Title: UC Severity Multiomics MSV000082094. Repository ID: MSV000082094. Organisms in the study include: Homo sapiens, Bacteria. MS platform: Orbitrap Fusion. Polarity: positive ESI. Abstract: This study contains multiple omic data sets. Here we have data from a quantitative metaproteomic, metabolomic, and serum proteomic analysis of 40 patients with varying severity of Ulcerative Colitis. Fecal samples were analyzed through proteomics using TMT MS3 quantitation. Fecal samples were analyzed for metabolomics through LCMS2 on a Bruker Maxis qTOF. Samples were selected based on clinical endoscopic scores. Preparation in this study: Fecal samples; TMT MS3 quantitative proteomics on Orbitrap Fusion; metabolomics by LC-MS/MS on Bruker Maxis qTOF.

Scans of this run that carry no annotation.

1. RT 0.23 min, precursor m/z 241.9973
108.9622 21 / 126.9708 5 / 134.9962 7 / 138.9736 6 / 144.9842 8 / 153.0093 26 / 154.0096 10 / 162.9922 100 / 163.9929 31 / 164.9890 25 / 172.9790 6 / 181.0055 5 / 190.9875 30 / 191.9877 8 / 192.9872 8 / 218.9808 12 / 219.9806 5 / 220.9809 5.

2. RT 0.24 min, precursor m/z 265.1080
80.0508 2 / 81.0444 15 / 113.0276 20 / 122.0696 100 / 123.0723 9 / 126.0353 8 / 144.0455 56 / 145.0475 4 / 146.0415 2.

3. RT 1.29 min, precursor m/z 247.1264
80.0525 6 / 81.0722 9 / 92.0487 42 / 93.0490 8 / 93.0654 6 / 94.0536 7 / 95.0623 23 / 108.0441 100 / 119.9499 6 / 127.0551 8 / 131.0579 6 / 138.1009 6 / 141.0966 5 / 167.0607 19 / 168.0631 19 / 183.0763 32 / 184.0863 52 / 196.0645 6.

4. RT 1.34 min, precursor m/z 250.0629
80.0512 13 / 91.0480 4 / 92.0508 48 / 93.0533 11 / 94.0556 4 / 95.0615 53 / 108.0454 100 / 109.0496 7 / 110.0609 14 / 120.0808 4 / 156.0120 12 / 157.0741 11 / 167.0599 21 / 168.0646 12 / 169.0742 5 / 183.0779 26 / 184.0865 95 / 185.0885 15.

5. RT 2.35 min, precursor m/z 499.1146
108.0427 19 / 128.0711 5 / 156.0098 22 / 157.0002 11 / 178.0817 4 / 184.0852 17 / 185.0923 4 / 229.1594 4 / 233.0165 5 / 239.1080 4 / 250.0620 100 / 251.0641 19 / 252.0498 7 / 253.1486 4 / 261.9842 6 / 307.1071 6 / 481.1110 4.

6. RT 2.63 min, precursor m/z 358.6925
85.0304 2 / 95.0620 2 / 110.0709 4 / 116.0679 5 / 129.1029 5 / 136.0752 4 / 185.1641 3 / 197.1289 2 / 199.1048 3 / 216.0281 5 / 227.0981 4 / 265.0540 2 / 305.0534 2 / 323.0620 57 / 324.0656 8 / 341.0720 100 / 342.0753 15 / 343.0809 4.

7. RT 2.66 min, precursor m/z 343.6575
85.0465 3 / 110.0690 11 / 119.0439 3 / 155.0787 3 / 167.0985 3 / 172.0678 3 / 183.1124 3 / 201.1186 7 / 263.0428 13 / 264.0489 4 / 265.1486 3 / 291.0360 13 / 292.0340 3 / 307.0735 4 / 309.0483 64 / 310.0532 8 / 327.0583 100 / 328.0569 18.

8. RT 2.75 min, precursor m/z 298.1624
110.0705 100 / 120.0798 12 / 129.1007 6 / 130.0854 10 / 136.0390 17 / 141.1012 12 / 147.1110 8 / 154.0482 16 / 156.0781 8 / 166.0493 6 / 169.0964 11 / 174.0535 6 / 190.0484 6 / 209.0999 5 / 209.1392 5 / 220.1072 10 / 227.1120 33 / 228.1159 7.

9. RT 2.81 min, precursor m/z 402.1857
110.0707 100 / 123.0432 17 / 129.1016 12 / 136.0752 94 / 165.0533 41 / 166.0597 12 / 181.1078 24 / 182.0800 53 / 192.0771 19 / 209.1000 49 / 238.1314 10 / 248.1134 53 / 266.1221 97 / 267.1243 12 / 293.1078 14 / 309.1700 12 / 337.1617 26 / 394.1846 18.

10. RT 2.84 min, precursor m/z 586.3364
86.0977 9 / 129.1001 8 / 147.1110 14 / 185.1633 95 / 201.1239 13 / 213.1577 100 / 214.1612 20 / 227.1015 12 / 284.1243 10 / 300.1892 27 / 301.1892 11 / 371.2011 25 / 374.1516 59 / 401.2007 17 / 436.7470 20 / 461.2735 9 / 480.2603 13 / 586.3347 88.

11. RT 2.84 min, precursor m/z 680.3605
143.0707 8 / 181.0978 15 / 199.1066 14 / 207.1145 27 / 215.1385 28 / 230.1486 17 / 235.1078 10 / 248.1599 40 / 250.0632 9 / 282.1435 17 / 300.1556 12 / 332.1588 10 / 349.2166 12 / 359.1960 6 / 428.2476 17 / 446.2620 100 / 447.2689 19 / 680.3663 93.

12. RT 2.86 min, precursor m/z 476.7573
110.0709 46 / 129.1012 18 / 130.0866 20 / 166.0594 59 / 199.1056 11 / 209.1397 40 / 220.1067 41 / 223.1543 14 / 227.1027 18 / 237.1335 100 / 238.1364 13 / 251.1498 20 / 258.1445 23 / 276.1551 38 / 345.1310 18 / 350.2177 21 / 352.1982 19 / 356.1429 15.

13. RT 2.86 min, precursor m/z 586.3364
147.1144 12 / 185.0887 11 / 185.1640 98 / 186.1676 18 / 213.1600 100 / 244.1581 16 / 250.0627 20 / 284.1250 21 / 300.1916 40 / 371.2037 12 / 374.1551 28 / 375.1667 13 / 401.2023 63 / 436.7477 14 / 437.2452 12 / 461.2671 14 / 480.2614 18 / 586.3325 31.

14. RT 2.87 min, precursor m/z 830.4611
213.1595 3 / 230.1139 3 / 237.1264 4 / 248.1544 4 / 250.0616 6 / 285.1257 6 / 363.1802 3 / 412.2146 21 / 413.2268 4 / 499.2460 8 / 531.2803 20 / 532.2814 5 / 583.3232 3 / 618.3062 7 / 619.3212 3 / 711.4277 4 / 827.3375 4 / 830.4604 100.

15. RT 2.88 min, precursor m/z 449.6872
104.0534 11 / 110.0715 21 / 129.1016 8 / 133.0598 6 / 136.0825 7 / 166.0614 7 / 181.1058 23 / 192.0745 16 / 209.1018 100 / 209.1368 9 / 210.1012 13 / 213.0843 28 / 219.1229 6 / 230.1112 79 / 231.1139 9 / 237.1363 9 / 308.1684 26 / 423.1930 10.

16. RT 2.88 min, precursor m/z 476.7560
110.0715 22 / 116.0745 13 / 130.0834 14 / 147.1143 32 / 166.0585 60 / 199.1445 12 / 209.1380 24 / 220.1057 32 / 223.1485 21 / 227.0999 30 / 237.1311 100 / 240.1336 12 / 250.0605 27 / 251.1472 29 / 258.1399 35 / 276.1545 42 / 345.1253 12 / 350.2166 15.

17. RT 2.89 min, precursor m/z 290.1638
86.0963 20 / 95.0580 17 / 110.0710 100 / 120.0773 11 / 129.1022 9 / 134.0596 20 / 136.0850 13 / 181.1063 17 / 184.0860 8 / 191.0933 10 / 192.0756 20 / 198.0211 8 / 209.1021 28 / 226.0916 22 / 227.1120 7 / 262.1248 38 / 268.1355 8 / 280.1365 35.

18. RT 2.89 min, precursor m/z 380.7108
86.0986 21 / 108.0436 21 / 120.0799 39 / 126.0547 36 / 129.1017 27 / 136.0778 42 / 156.0108 22 / 166.0865 78 / 171.0747 66 / 182.0780 33 / 183.1146 33 / 200.1366 22 / 224.0890 89 / 230.0756 61 / 240.0840 24 / 244.0901 22 / 253.1134 35 / 288.0532 100.

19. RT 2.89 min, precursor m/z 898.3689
143.0685 5 / 209.1006 11 / 230.1159 13 / 231.1063 5 / 245.1949 4 / 250.0668 7 / 308.1725 15 / 377.1499 4 / 423.2001 9 / 538.2209 21 / 539.2692 5 / 593.2673 7 / 641.2633 12 / 669.2632 48 / 670.2678 11 / 671.2647 7 / 766.2997 4 / 898.3704 100.

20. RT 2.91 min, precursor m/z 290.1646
108.0445 9 / 110.0703 100 / 111.0750 22 / 115.0893 10 / 119.0519 8 / 120.0837 12 / 130.0989 8 / 134.0601 25 / 136.0866 10 / 159.0877 8 / 181.1080 20 / 187.1100 8 / 198.0276 14 / 209.1024 15 / 226.0953 27 / 262.1275 17 / 280.1382 28 / 281.1352 11.

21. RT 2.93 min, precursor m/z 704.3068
86.0938 8 / 171.0751 10 / 199.1058 7 / 231.0962 100 / 232.1019 13 / 286.1374 25 / 287.1442 7 / 326.0941 14 / 332.1441 16 / 342.1626 7 / 343.1276 11 / 355.1608 10 / 411.1862 8 / 438.1974 9 / 456.2099 19 / 457.2018 8 / 474.2163 12 / 668.2789 10.

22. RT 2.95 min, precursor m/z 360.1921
86.0967 15 / 110.0700 39 / 131.0811 25 / 157.1308 10 / 181.1056 10 / 183.1126 8 / 192.0741 8 / 197.1270 13 / 209.1010 17 / 215.1378 14 / 277.0575 13 / 284.1698 15 / 305.0542 31 / 323.0637 100 / 324.0640 20 / 341.0751 57 / 342.0768 12 / 355.2056 8.

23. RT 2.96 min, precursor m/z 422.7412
86.0987 13 / 110.0709 10 / 129.1005 13 / 147.1111 11 / 157.0948 12 / 178.0473 10 / 185.0934 10 / 185.1646 49 / 196.0603 14 / 213.1565 23 / 226.1174 12 / 244.1284 17 / 284.1247 13 / 343.1181 9 / 371.1504 16 / 407.0788 100 / 408.0793 12 / 412.2139 10.

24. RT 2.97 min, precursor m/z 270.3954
86.0972 9 / 110.0712 100 / 111.0761 10 / 131.0819 25 / 136.0821 10 / 138.0660 8 / 156.0751 11 / 157.0621 14 / 181.1053 26 / 197.0680 11 / 209.1042 34 / 225.0692 10 / 227.1146 13 / 235.1454 8 / 253.0584 19 / 254.0611 8 / 255.1113 13 / 268.1176 9.

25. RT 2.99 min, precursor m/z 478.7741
115.0861 6 / 120.0808 5 / 129.1019 24 / 136.0753 5 / 196.0614 5 / 199.1078 6 / 210.1606 5 / 217.1167 100 / 218.1193 12 / 226.1175 44 / 228.1705 11 / 279.1339 5 / 318.1624 5 / 325.1826 27 / 326.1845 6 / 412.2148 6 / 413.2251 4 / 477.2376 6.

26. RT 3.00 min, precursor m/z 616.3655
84.0821 45 / 129.1019 100 / 155.1165 26 / 171.1143 23 / 183.1439 21 / 187.0673 24 / 203.1369 20 / 210.1574 25 / 228.1725 18 / 258.1093 19 / 281.1991 16 / 299.2080 20 / 318.1632 14 / 368.2259 20 / 389.1899 16 / 414.2267 26 / 485.2603 16 / 616.3588 75.

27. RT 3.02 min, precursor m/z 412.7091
102.0546 19 / 110.0717 19 / 130.0480 21 / 148.0583 39 / 156.0089 13 / 166.0579 28 / 199.1058 12 / 209.1374 22 / 218.0385 18 / 220.1051 30 / 227.0981 19 / 237.1312 100 / 238.1349 14 / 250.0607 74 / 251.1462 22 / 350.2139 52 / 380.1855 19 / 393.0623 18.

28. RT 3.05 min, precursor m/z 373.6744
110.0710 23 / 115.0488 5 / 120.0796 100 / 121.0807 9 / 129.1000 5 / 156.0755 57 / 157.0596 8 / 159.1116 6 / 171.1120 5 / 178.0469 6 / 200.0791 5 / 203.0638 10 / 207.1124 11 / 209.1010 5 / 227.1113 19 / 243.0854 34 / 260.0809 10 / 327.1643 7.

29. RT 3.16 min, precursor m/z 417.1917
110.0709 25 / 120.0800 100 / 121.0858 13 / 171.0768 8 / 187.1083 7 / 191.1147 7 / 195.0867 8 / 196.0631 10 / 197.1034 9 / 201.1232 11 / 215.1345 8 / 217.0975 10 / 225.0986 18 / 235.1060 13 / 261.1129 9 / 270.1410 7 / 282.1170 10 / 371.1680 15.

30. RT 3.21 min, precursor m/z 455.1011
110.0707 15 / 136.0750 18 / 138.0905 36 / 157.0076 31 / 261.0613 81 / 262.0735 59 / 263.0781 59 / 286.0679 15 / 293.0550 24 / 294.0586 26 / 299.1021 37 / 304.0780 32 / 317.1104 46 / 353.0996 15 / 355.1181 36 / 419.0756 100 / 420.0822 23 / 437.0880 54.

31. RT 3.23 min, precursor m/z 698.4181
215.1385 9 / 216.1402 2 / 233.1614 2 / 253.1641 16 / 270.1875 5 / 284.1252 3 / 330.1600 2 / 354.1723 3 / 377.1414 3 / 401.2038 6 / 412.3024 3 / 467.2590 4 / 468.2596 2 / 484.2854 61 / 485.2866 14 / 486.2909 3 / 599.3514 3 / 698.4196 100.

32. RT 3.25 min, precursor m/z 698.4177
213.1244 2 / 215.1383 7 / 253.1649 13 / 270.1898 4 / 292.0707 2 / 330.1630 3 / 354.1794 4 / 377.1439 2 / 378.1510 2 / 386.2854 2 / 401.2008 3 / 412.2998 6 / 418.1382 3 / 467.2581 6 / 484.2876 67 / 485.2874 16 / 599.3492 3 / 698.4195 100.

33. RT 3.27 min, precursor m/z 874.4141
213.0860 8 / 284.1229 10 / 286.1369 6 / 326.0953 3 / 343.1255 6 / 355.1602 5 / 383.1947 4 / 401.2021 100 / 402.2046 21 / 403.2087 3 / 456.2092 13 / 457.2112 4 / 474.2195 8 / 502.2517 9 / 553.2657 3 / 739.3311 3 / 757.3355 6 / 874.4171 19.

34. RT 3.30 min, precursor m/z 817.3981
201.1205 8 / 213.0852 16 / 229.1167 9 / 284.1222 19 / 294.1797 6 / 298.1393 9 / 316.1444 6 / 383.1887 5 / 399.1871 12 / 401.1984 100 / 402.2016 13 / 417.1944 5 / 440.2443 50 / 441.2477 14 / 502.2513 9 / 553.2529 6 / 589.2766 5 / 817.3862 12.

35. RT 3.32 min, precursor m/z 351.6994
110.0714 7 / 120.0803 14 / 129.1022 11 / 132.0799 23 / 136.0754 4 / 159.0908 41 / 160.0892 5 / 169.0955 6 / 170.0597 100 / 171.0649 5 / 183.1487 5 / 186.1224 21 / 223.1500 5 / 224.0981 6 / 232.1295 5 / 253.1640 7 / 267.1787 8 / 285.1917 6.

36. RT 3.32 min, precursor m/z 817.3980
171.0722 5 / 201.1252 5 / 213.0859 16 / 229.1153 8 / 284.1228 25 / 294.1801 17 / 298.1387 11 / 312.1570 5 / 383.1885 10 / 399.1857 13 / 401.1995 100 / 402.2070 21 / 423.2173 6 / 440.2454 86 / 441.2502 18 / 502.2473 10 / 541.2990 12 / 817.4011 15.

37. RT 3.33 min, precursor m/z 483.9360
110.0729 15 / 129.1019 28 / 136.0731 18 / 156.0124 14 / 156.0774 49 / 157.0944 17 / 171.1486 100 / 172.1492 16 / 187.1063 12 / 199.1430 50 / 228.1319 46 / 259.1062 15 / 260.1170 16 / 319.1339 16 / 340.0721 25 / 481.2551 61 / 482.0908 39 / 482.2615 21.

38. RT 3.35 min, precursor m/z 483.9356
110.0716 34 / 129.1004 19 / 156.0129 13 / 156.0765 26 / 171.1474 100 / 199.1403 20 / 209.1026 15 / 228.1328 34 / 257.1222 12 / 260.1118 20 / 266.1626 12 / 319.1380 15 / 324.0835 14 / 340.0723 24 / 416.1258 11 / 481.2607 42 / 482.0952 38 / 482.2678 12.

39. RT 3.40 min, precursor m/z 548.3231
86.0987 19 / 169.1315 11 / 171.1136 19 / 187.1061 19 / 199.1781 100 / 200.1788 11 / 203.1023 11 / 215.1377 25 / 227.1723 32 / 231.0959 19 / 245.1798 13 / 272.1566 23 / 284.1197 10 / 302.1003 11 / 302.1384 18 / 325.1819 28 / 328.2202 11 / 345.1396 11.

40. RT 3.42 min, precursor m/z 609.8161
110.0722 13 / 156.0766 32 / 178.1339 7 / 197.1268 17 / 213.1227 98 / 214.1269 17 / 223.1544 81 / 224.1568 11 / 251.1494 100 / 252.1531 14 / 255.1431 8 / 296.1960 34 / 297.1996 6 / 367.2702 8 / 395.2631 37 / 396.2705 15 / 423.2355 18 / 607.3834 19.

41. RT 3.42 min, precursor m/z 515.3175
86.0973 34 / 143.1172 19 / 152.0695 21 / 155.0456 23 / 169.0949 23 / 171.1119 54 / 172.0706 43 / 186.1240 19 / 187.1103 22 / 198.0742 18 / 199.1794 100 / 226.1182 56 / 227.1726 58 / 232.1256 27 / 240.1332 17 / 285.1517 38 / 286.1378 53 / 308.0656 18.

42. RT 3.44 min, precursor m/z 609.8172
110.0731 14 / 156.0775 28 / 197.1264 24 / 213.1223 100 / 214.1261 12 / 219.1455 13 / 223.1547 74 / 224.1572 10 / 230.0781 12 / 247.1420 11 / 251.1501 90 / 252.1531 16 / 296.1960 40 / 361.1790 12 / 395.2629 48 / 396.2697 13 / 423.2365 16 / 607.3821 19.

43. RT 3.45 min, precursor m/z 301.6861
84.0836 12 / 86.0958 5 / 103.0574 7 / 120.0828 100 / 121.0851 12 / 129.1039 5 / 132.0837 8 / 136.0418 10 / 138.0934 8 / 143.1196 16 / 150.0581 6 / 170.0628 5 / 180.1037 12 / 181.1010 5 / 186.1252 6 / 267.0753 8 / 285.0860 35 / 286.0857 6.

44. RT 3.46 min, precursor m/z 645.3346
110.0704 4 / 133.0875 5 / 156.0782 19 / 166.0629 4 / 181.1092 7 / 192.0749 12 / 203.1026 3 / 209.1045 100 / 210.1058 10 / 223.1567 3 / 251.1509 7 / 322.1864 92 / 323.1871 16 / 423.2321 11 / 524.2892 4 / 631.3508 7 / 643.3583 3 / 645.3342 10.

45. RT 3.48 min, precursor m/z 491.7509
110.0724 5 / 120.0811 12 / 169.0959 6 / 178.1343 4 / 187.1062 100 / 188.0685 4 / 188.1088 9 / 205.0962 6 / 223.1542 21 / 251.1478 23 / 252.1510 6 / 288.1532 5 / 298.1379 11 / 306.1439 8 / 307.1534 4 / 445.2107 5 / 472.1712 6 / 490.1740 7.

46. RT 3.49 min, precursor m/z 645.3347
99.0428 8 / 133.0838 12 / 156.0743 33 / 181.1074 14 / 192.0751 9 / 203.0984 7 / 209.1017 100 / 210.1080 10 / 223.1496 8 / 224.1538 9 / 227.1728 8 / 251.1520 21 / 322.1852 78 / 323.1904 21 / 393.2244 7 / 423.2304 9 / 631.3434 16 / 645.3355 19.

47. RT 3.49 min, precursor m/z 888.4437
218.1132 3 / 266.1843 7 / 294.1803 10 / 395.2207 3 / 414.2313 3 / 415.2219 11 / 422.2319 5 / 431.1939 3 / 458.1919 5 / 511.2862 100 / 512.2914 20 / 513.2935 6 / 514.2848 3 / 612.3319 10 / 613.3468 3 / 671.3400 4 / 799.3980 4 / 888.4518 25.

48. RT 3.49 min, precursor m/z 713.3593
141.1016 22 / 169.0953 36 / 201.0872 17 / 201.1200 22 / 206.1293 15 / 223.1546 62 / 229.1499 24 / 251.1465 87 / 270.1926 16 / 277.1106 17 / 298.1370 64 / 463.2176 100 / 464.2140 18 / 465.2169 14 / 484.2823 90 / 485.2838 20 / 711.3247 16 / 713.3614 57.

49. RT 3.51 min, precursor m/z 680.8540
110.0713 6 / 156.0759 36 / 169.0975 7 / 193.0848 7 / 223.1573 6 / 229.1577 6 / 251.1500 12 / 255.1406 7 / 280.1402 100 / 281.1392 20 / 322.1881 9 / 365.2303 15 / 380.1205 5 / 393.2255 88 / 394.2259 21 / 423.2306 17 / 424.2291 5 / 680.8642 21.

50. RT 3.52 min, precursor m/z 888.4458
116.0741 10 / 266.1809 9 / 294.1927 9 / 317.1054 8 / 325.1858 7 / 396.1837 8 / 415.2178 27 / 416.2225 12 / 417.2209 8 / 431.2058 11 / 458.1877 8 / 494.2650 7 / 511.2852 100 / 512.2864 26 / 612.3243 9 / 671.3407 7 / 886.4966 7 / 888.4386 25.

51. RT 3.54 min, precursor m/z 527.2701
120.0801 33 / 166.0845 22 / 187.1070 100 / 188.1085 11 / 207.1120 5 / 209.1022 14 / 217.0808 5 / 235.1076 9 / 249.1214 49 / 253.1175 55 / 254.1183 4 / 277.1160 62 / 288.1543 6 / 298.1385 5 / 322.1851 18 / 323.1886 5 / 346.1361 8 / 364.1493 17.

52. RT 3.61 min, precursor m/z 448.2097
84.0455 19 / 110.0714 100 / 120.0792 72 / 130.0490 65 / 147.0764 18 / 185.1629 74 / 186.1657 19 / 187.1420 20 / 213.1580 46 / 214.1623 17 / 215.1366 22 / 217.1324 17 / 233.1470 79 / 234.1505 18 / 235.1162 44 / 245.1275 22 / 285.1318 17 / 314.2025 22.

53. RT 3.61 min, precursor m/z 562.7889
120.0818 11 / 147.0712 7 / 159.0883 7 / 187.1071 100 / 188.1060 7 / 215.1429 7 / 217.0781 9 / 217.1173 17 / 229.1494 8 / 280.1366 15 / 302.1472 8 / 313.1469 7 / 355.1967 6 / 393.2227 13 / 421.1468 8 / 433.1004 8 / 449.1276 8 / 450.1366 8.

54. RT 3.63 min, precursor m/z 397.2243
86.0976 13 / 120.0809 29 / 129.1023 34 / 143.1152 9 / 173.1275 100 / 174.1300 12 / 184.1131 10 / 200.1386 12 / 201.1223 19 / 209.0927 17 / 226.1178 23 / 233.1626 17 / 244.1267 55 / 255.1432 9 / 295.1852 8 / 304.1594 11 / 373.1818 19 / 391.1920 17.

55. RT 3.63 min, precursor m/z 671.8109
110.0706 31 / 133.0855 42 / 159.0931 59 / 215.1364 35 / 303.2016 55 / 305.1521 42 / 326.1743 33 / 371.2122 40 / 372.1985 60 / 377.1454 34 / 425.1873 48 / 427.1990 32 / 428.2206 53 / 443.2465 100 / 471.1935 44 / 472.2070 43 / 489.2714 55 / 671.8140 53.

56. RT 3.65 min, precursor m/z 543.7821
86.0966 9 / 141.1011 9 / 156.0752 38 / 169.0961 10 / 185.1626 100 / 186.1676 10 / 213.1571 51 / 214.1611 10 / 227.1113 43 / 229.1507 21 / 242.1445 9 / 251.1479 12 / 270.1779 22 / 286.1732 23 / 313.2175 13 / 341.2124 10 / 397.2131 10 / 430.3291 13.

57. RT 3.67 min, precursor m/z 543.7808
86.0985 14 / 110.0703 15 / 120.0808 19 / 156.0764 43 / 169.0965 15 / 185.1633 100 / 186.1680 14 / 213.1585 44 / 223.1543 11 / 227.1140 29 / 229.1541 24 / 242.1487 12 / 251.1502 13 / 270.1797 28 / 286.1756 31 / 287.1775 15 / 316.1823 12 / 341.2137 15.

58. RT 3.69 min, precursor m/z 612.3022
110.0712 10 / 120.0806 18 / 129.1015 7 / 147.1124 12 / 235.1186 19 / 237.1228 100 / 238.1266 15 / 246.1799 7 / 265.1175 68 / 266.1227 9 / 285.1505 10 / 286.1745 16 / 303.0880 9 / 356.2274 12 / 384.2244 16 / 412.1844 10 / 497.3080 7 / 589.3305 10.

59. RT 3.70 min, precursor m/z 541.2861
141.1019 20 / 156.0767 11 / 169.0939 31 / 185.1621 22 / 189.1222 10 / 200.1384 10 / 201.0863 21 / 213.1568 8 / 217.1078 8 / 223.1545 16 / 229.1531 100 / 230.1538 14 / 251.1492 32 / 286.1726 65 / 287.1762 15 / 298.1424 9 / 316.1800 9 / 445.2080 8.

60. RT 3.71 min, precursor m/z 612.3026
110.0715 12 / 120.0808 12 / 136.0751 7 / 166.0585 8 / 235.1176 21 / 237.1224 100 / 238.1268 14 / 265.1161 70 / 266.1201 10 / 280.1430 7 / 285.1561 14 / 286.1757 22 / 303.0843 17 / 356.2268 9 / 384.2228 17 / 412.1846 10 / 497.3098 10 / 589.3310 7.
